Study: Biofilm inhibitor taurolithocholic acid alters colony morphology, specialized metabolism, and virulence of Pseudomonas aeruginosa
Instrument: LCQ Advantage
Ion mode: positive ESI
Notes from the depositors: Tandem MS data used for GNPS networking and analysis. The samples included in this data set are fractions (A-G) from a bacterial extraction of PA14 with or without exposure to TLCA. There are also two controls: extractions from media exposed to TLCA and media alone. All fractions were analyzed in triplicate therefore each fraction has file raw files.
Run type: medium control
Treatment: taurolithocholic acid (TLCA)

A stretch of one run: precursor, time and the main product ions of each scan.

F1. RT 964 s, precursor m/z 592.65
mz,intensity
438.81,224
443.76,789
465.56,508
467.00,115
475.93,92
479.79,870
545.62,182
561.06,999
592.96,367

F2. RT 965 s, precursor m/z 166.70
mz,intensity
56.67,24
104.76,32
106.92,62
110.71,24
119.87,50
120.83,65
122.87,27
124.73,51
138.92,78
139.73,24
148.09,50
148.77,561
149.96,26
166.88,999

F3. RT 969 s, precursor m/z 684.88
mz,intensity
284.70,40
354.79,114
358.40,223
359.59,46
428.77,999
429.79,289
666.58,55

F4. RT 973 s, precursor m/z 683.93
mz,intensity
298.51,70
342.11,50
354.71,156
358.31,325
372.49,67
428.71,999
444.61,64
460.51,51
683.65,57

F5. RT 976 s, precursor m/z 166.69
mz,intensity
83.55,77
94.57,27
104.63,56
106.66,75
120.36,98
121.07,41
122.48,39
123.72,18
124.67,51
134.77,21
138.76,115
147.51,34
148.66,404
166.87,999

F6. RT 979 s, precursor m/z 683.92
mz,intensity
284.61,44
298.34,57
354.70,130
356.77,76
358.46,321
372.52,55
386.41,57
428.69,999

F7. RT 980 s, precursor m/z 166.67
mz,intensity
96.57,29
106.68,35
108.82,55
110.69,67
119.68,33
120.74,68
122.78,57
124.78,64
130.65,29
134.60,45
138.72,178
147.91,60
148.69,425
149.70,112
151.67,18
152.37,32
165.15,61
166.86,999

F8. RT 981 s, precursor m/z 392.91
mz,intensity
112.20,46
113.40,67
148.88,685
149.88,437
166.65,289
167.66,103
259.21,78
260.51,334
261.41,460
278.62,529
279.72,999
280.62,67
374.63,47
392.52,44

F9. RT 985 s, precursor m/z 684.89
mz,intensity
354.79,117
355.87,45
358.45,207
359.49,155
428.75,999
429.79,350
444.85,49
460.67,51

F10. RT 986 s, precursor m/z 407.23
mz,intensity
148.68,582
150.64,466
164.80,455
182.54,875
197.06,345
233.02,225
236.75,405
259.73,159
265.53,267
276.26,293
278.73,415
284.90,142
310.71,704
321.50,194
327.34,230
348.87,310
358.41,166
361.94,179
370.70,999
389.86,792
399.32,580
407.12,116

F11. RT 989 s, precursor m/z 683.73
mz,intensity
208.69,86
268.56,41
356.86,48
358.57,351
428.77,999
460.30,111
562.78,106
666.74,45
683.48,75

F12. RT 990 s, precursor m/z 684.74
mz,intensity
354.80,117
358.47,123
428.73,999
429.76,132
444.74,61
666.67,42

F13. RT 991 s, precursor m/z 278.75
mz,intensity
126.76,48
148.85,420
166.59,688
204.48,999
249.77,53
250.65,67
259.93,56
260.56,363
278.84,480

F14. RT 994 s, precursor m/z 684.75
mz,intensity
354.68,101
358.43,191
428.73,999
429.77,107
444.63,47
460.42,50

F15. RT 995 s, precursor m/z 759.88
mz,intensity
267.74,66
280.58,81
282.22,108
284.72,81
298.50,999
299.51,492
300.50,174
312.48,96
342.25,69
354.87,102
357.83,66
358.54,153
359.56,70
428.71,293
429.75,444
430.82,69
502.70,512
503.71,948
504.69,339
741.54,105
758.21,95
760.13,81

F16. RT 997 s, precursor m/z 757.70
mz,intensity
266.83,67
282.39,86
297.36,144
298.43,999
312.60,140
356.99,84
358.51,106
414.77,60
428.72,390
445.36,51
446.32,62
502.01,43
502.74,526

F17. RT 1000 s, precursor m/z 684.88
mz,intensity
354.76,110
358.52,225
359.44,59
372.41,45
428.75,999
429.77,308
444.64,41
460.44,84

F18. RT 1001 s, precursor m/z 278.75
mz,intensity
135.63,51
138.94,43
148.87,311
166.59,999
176.67,71
192.95,46
202.65,45
204.64,537
218.76,54
232.06,67
250.68,52
260.35,320
263.47,139
278.90,625

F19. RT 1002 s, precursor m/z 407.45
mz,intensity
148.83,135
162.32,243
166.44,69
175.00,199
198.92,68
235.05,85
260.24,118
266.76,86
278.61,158
284.95,59
294.89,101
301.99,138
324.81,135
344.80,286
362.69,367
369.20,318
379.53,157
388.31,239
389.61,829
392.50,65
393.99,123
407.30,999

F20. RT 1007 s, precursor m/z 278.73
mz,intensity
112.30,44
122.89,62
124.45,54
135.86,42
148.79,478
152.53,73
165.51,124
166.72,381
180.59,73
203.56,84
204.57,999
207.89,67
217.36,67
222.85,86
228.41,129
233.66,51
242.44,111
246.94,92
250.98,41
259.72,85
260.61,879
278.99,549

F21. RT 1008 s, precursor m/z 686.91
mz,intensity
354.74,71
355.97,45
356.82,60
358.54,89
359.51,57
360.57,93
428.81,407
429.79,373
430.75,999
431.83,63
668.57,63

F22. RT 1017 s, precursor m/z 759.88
mz,intensity
266.55,51
280.71,59
282.15,98
283.28,88
298.43,999
299.55,537
300.50,153
312.54,124
313.67,61
354.75,60
357.86,56
358.59,129
359.52,102
360.57,54
428.80,245
429.74,334
430.71,128
502.77,454
503.67,787
504.80,191
519.60,48
741.50,70

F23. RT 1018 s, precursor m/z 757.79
mz,intensity
264.99,43
266.63,174
268.94,44
282.48,76
294.62,94
296.86,60
297.77,151
298.48,999
312.49,228
354.78,87
358.41,443
414.75,152
428.74,317
502.64,643
739.17,48

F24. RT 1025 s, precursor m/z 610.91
mz,intensity
238.48,101
284.63,178
285.65,68
298.42,154
299.62,126
354.79,999
355.82,708
370.69,104
371.71,56
372.54,42
373.55,91
386.46,344
387.35,197
577.46,63
592.59,97
610.82,89

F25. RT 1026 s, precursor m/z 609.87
mz,intensity
238.39,46
284.60,132
298.57,153
354.78,999
370.67,81
372.32,92
386.44,165
609.59,44

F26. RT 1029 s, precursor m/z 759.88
mz,intensity
267.76,50
282.38,52
284.63,56
298.47,999
299.56,455
300.37,111
312.58,78
313.41,69
354.68,86
358.49,192
359.52,92
414.76,53
428.80,238
429.79,295
430.77,54
460.73,53
502.69,399
503.73,711
504.78,127
534.42,63
741.52,116
759.98,65

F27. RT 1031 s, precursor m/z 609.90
mz,intensity
238.39,60
284.64,147
298.49,115
354.76,999
370.74,50
372.33,76
386.40,157
576.72,57
609.80,74

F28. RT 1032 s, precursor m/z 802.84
mz,intensity
378.66,373
444.04,130
492.79,314
531.74,232
547.95,440
569.94,462
591.07,589
601.06,321
607.92,421
657.87,370
671.91,693
701.19,738
738.38,999
742.01,612
773.02,210
783.85,505
803.19,825

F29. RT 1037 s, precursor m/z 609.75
mz,intensity
238.54,99
284.65,174
298.52,189
354.76,999
370.59,40
372.38,69
386.33,239
414.83,42

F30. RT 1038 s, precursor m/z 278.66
mz,intensity
148.91,411
150.72,59
166.61,673
189.74,46
202.90,127
204.38,999
209.43,75
218.86,78
234.68,112
242.22,82
242.84,105
249.58,124
260.77,72
263.30,62
277.03,74
278.90,861

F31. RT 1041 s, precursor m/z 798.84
mz,intensity
568.71,486
662.61,648
677.75,199
678.38,282
685.65,102
718.00,479
719.21,999
745.68,714
751.04,401
753.46,459
754.48,253
760.98,166
767.72,537
780.30,523
789.79,243

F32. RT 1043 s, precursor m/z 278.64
mz,intensity
96.94,58
98.80,80
110.14,62
124.85,50
148.75,451
149.54,136
163.06,59
166.65,957
180.34,143
184.65,69
203.75,128
204.56,999
210.09,68
218.84,176
232.96,62
233.98,53
235.94,92
245.70,80
246.63,86
259.87,275
260.73,472
261.82,62

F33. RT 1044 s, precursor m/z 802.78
mz,intensity
331.00,572
374.18,856
424.02,159
557.53,999
617.53,807
673.06,196
688.55,281
690.04,155
714.02,998
714.64,197
723.55,324
729.18,188
731.03,296
738.42,408
741.96,431
755.11,247
758.83,263
766.42,333
775.00,161
783.55,385
785.09,278
803.07,749

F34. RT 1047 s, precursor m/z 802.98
mz,intensity
412.89,999
441.34,213
455.78,160
461.28,94
488.79,68
574.99,92
602.42,103
674.81,92
676.13,40
686.68,92
692.14,113
714.18,124
723.54,50
725.82,163
750.02,43
755.91,54
766.38,45
803.22,840

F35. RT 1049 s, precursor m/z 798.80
mz,intensity
575.49,463
589.99,41
682.17,348
684.08,241
698.70,69
737.61,487
743.06,265
780.25,577
799.07,999

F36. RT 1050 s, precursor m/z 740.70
mz,intensity
249.49,131
367.40,181
412.81,96
466.95,112
509.72,119
525.09,159
532.92,70
544.74,154
579.84,238
581.56,999
582.21,836
582.99,599
609.17,129
636.71,212
657.06,299
697.55,47
701.19,331
719.89,49
722.10,144

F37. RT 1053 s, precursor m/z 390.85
mz,intensity
112.47,58
148.87,999
166.68,523
180.55,57
260.41,200
278.61,748

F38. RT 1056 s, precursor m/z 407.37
mz,intensity
120.84,359
128.63,569
148.86,819
166.61,161
182.80,371
206.99,515
274.06,195
276.80,500
278.57,913
288.80,506
293.28,473
321.77,346
335.50,999
346.90,149
348.80,878
370.86,171
374.90,58
381.39,291
388.85,109
391.46,117
405.74,854
407.24,976

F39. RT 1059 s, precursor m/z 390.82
mz,intensity
112.38,44
148.87,999
162.99,44
166.66,581
180.55,49
260.45,152
278.62,806

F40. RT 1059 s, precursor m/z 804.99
mz,intensity
413.04,774
414.01,999
658.54,46
707.22,42
759.97,55
787.39,42
805.10,76

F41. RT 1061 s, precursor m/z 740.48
mz,intensity
323.11,47
512.00,88
582.03,999
583.08,270
609.87,91
681.27,41
717.03,40

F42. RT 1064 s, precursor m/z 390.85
mz,intensity
148.87,999
162.89,41
166.63,556
180.57,54
260.47,210
278.61,805

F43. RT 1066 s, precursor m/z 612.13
mz,intensity
284.60,69
285.69,44
286.72,71
298.70,63
300.46,89
316.46,41
354.74,418
355.75,218
356.73,999
370.61,41
371.58,42
372.56,160
374.59,45
386.41,209
387.52,152
388.38,87
499.89,42
578.71,110
594.67,68

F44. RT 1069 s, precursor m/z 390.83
mz,intensity
112.47,73
148.86,999
162.90,51
166.67,546
180.55,45
260.31,284
277.87,63
278.65,838

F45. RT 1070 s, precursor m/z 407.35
mz,intensity
128.54,233
148.96,291
166.44,461
182.83,206
198.72,162
202.86,270
276.45,657
278.79,541
284.54,221
289.43,229
303.89,88
334.33,283
337.55,192
347.03,49
362.00,80
363.99,107
375.69,993
376.44,363
379.16,105
380.06,128
387.68,241
389.67,999

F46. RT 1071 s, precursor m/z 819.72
mz,intensity
474.23,227
500.75,158
502.03,241
529.14,223
594.76,286
646.10,699
702.30,428
703.16,110
720.25,192
761.67,999
779.25,130
780.92,363
783.92,692
786.83,318
802.12,409
803.43,396

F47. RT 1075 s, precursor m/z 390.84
mz,intensity
112.57,72
148.87,999
162.84,47
166.63,485
180.62,56
259.62,54
260.31,147
277.71,42
278.62,867

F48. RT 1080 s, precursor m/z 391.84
mz,intensity
112.57,57
148.89,782
166.67,334
260.31,499
278.62,999

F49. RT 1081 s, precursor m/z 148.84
mz,intensity
72.60,27
92.55,27
106.64,15
112.74,10
116.76,16
120.81,19
130.14,33
130.83,20
131.65,24
132.53,13
134.47,31
148.82,999

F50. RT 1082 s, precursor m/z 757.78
mz,intensity
238.40,58
266.69,126
280.90,41
282.62,131
298.43,999
312.55,171
344.49,41
354.93,99
356.04,50
358.38,260
428.78,371
502.71,425
534.51,57
638.94,51
740.09,55
757.40,128

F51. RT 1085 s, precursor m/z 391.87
mz,intensity
112.57,46
148.85,832
166.66,350
180.60,44
259.62,183
260.46,433
277.93,63
278.66,999

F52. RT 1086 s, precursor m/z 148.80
mz,intensity
69.75,17
72.42,40
100.56,19
114.98,17
115.95,5
116.75,13
121.19,12
122.74,12
129.14,15
130.16,65
130.84,93
131.72,25
132.34,22
134.48,11
146.70,11
148.83,999

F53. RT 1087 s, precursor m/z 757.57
mz,intensity
266.71,158
298.34,999
312.59,332
354.58,58
356.48,111
358.50,207
389.37,58
428.24,80
428.86,329
444.60,57
502.71,619
534.46,60
712.80,48
747.28,119

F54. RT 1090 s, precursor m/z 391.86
mz,intensity
112.55,56
148.87,726
162.88,41
166.66,311
259.77,127
260.49,365
278.61,999

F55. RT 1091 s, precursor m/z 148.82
mz,intensity
72.80,12
85.66,19
87.87,6
100.59,13
111.86,13
129.95,20
130.69,33
131.83,18
134.69,15
148.77,999

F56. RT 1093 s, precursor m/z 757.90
mz,intensity
296.37,45
298.40,999
312.48,134
354.72,69
358.44,209
414.76,58
428.75,318
502.65,462

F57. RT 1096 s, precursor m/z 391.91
mz,intensity
112.61,45
148.87,736
166.67,319
259.28,61
260.38,490
278.61,999

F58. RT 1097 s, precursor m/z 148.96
mz,intensity
72.40,12
74.68,16
84.37,10
100.62,26
104.88,25
116.57,50
120.33,17
121.06,13
121.74,34
130.67,55
131.67,31
148.87,999

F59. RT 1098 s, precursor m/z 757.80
mz,intensity
266.78,83
280.75,52
282.38,56
296.67,62
298.43,999
312.52,114
358.45,312
372.60,72
414.76,96
428.75,386
502.71,629

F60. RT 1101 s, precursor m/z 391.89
mz,intensity
112.48,55
148.86,730
166.68,329
180.68,60
259.32,76
260.41,535
277.96,92
278.69,999

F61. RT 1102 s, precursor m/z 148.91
mz,intensity
85.82,34
99.90,21
104.82,88
116.61,14
120.72,30
121.86,17
129.84,14
132.63,12
134.75,27
148.83,999

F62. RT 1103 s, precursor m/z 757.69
mz,intensity
238.08,66
266.79,144
281.21,52
282.24,113
284.63,87
296.82,216
297.69,228
298.44,996
312.54,515
341.91,63
354.79,139
355.92,105
358.41,476
370.50,70
386.35,83
428.72,622
432.49,68
442.16,59
446.41,197
502.70,999
626.05,56
758.09,143

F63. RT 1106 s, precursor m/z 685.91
mz,intensity
354.75,70
355.74,105
356.78,73
358.48,177
359.56,143
360.44,84
386.99,46
428.82,742
429.77,999
430.79,548
445.66,59
461.74,74
667.60,58
685.79,46
